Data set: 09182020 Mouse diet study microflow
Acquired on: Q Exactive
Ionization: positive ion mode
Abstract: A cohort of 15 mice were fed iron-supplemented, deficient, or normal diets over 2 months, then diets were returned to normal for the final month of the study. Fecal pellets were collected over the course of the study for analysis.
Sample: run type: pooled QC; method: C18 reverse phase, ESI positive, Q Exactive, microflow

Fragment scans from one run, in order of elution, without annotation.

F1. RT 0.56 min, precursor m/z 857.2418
# big peaks [20-100%]
301.0729	345.0004
# mid-size peaks [5-20%]
587.0626
# small peaks [0-5%]
172.1679	185.0768	243.2233	495.2825	553.9406	743.1310	763.9981

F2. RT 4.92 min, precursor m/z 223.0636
# big peaks [20-100%]
140.9616	149.0233	158.9720	176.9806	199.9967	223.0637
# mid-size peaks [5-20%]
112.9672	181.9865	197.0659	209.0116

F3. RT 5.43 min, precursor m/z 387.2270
# big peaks [20-100%]
268.0968	286.1074
# mid-size peaks [5-20%]
314.1386

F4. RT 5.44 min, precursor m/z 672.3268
# big peaks [20-100%]
268.0966	286.1072	314.1384

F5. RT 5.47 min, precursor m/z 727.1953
# big peaks [20-100%]
370.0737	414.0636
# mid-size peaks [5-20%]
268.0965	326.0476	342.0423
# small peaks [0-5%]
286.1082

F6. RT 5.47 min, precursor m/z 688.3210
# big peaks [20-100%]
268.0968	286.1073	314.1386

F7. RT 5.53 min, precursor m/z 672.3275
# big peaks [20-100%]
268.0968	286.1073	314.1386

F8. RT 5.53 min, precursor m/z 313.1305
# big peaks [20-100%]
298.1074	313.1308
# mid-size peaks [5-20%]
240.1018	241.1097	268.0968	285.0984
# small peaks [0-5%]
213.1150	252.0655	270.0758	278.2192

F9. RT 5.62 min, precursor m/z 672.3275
# big peaks [20-100%]
268.0969	286.1074	314.1388
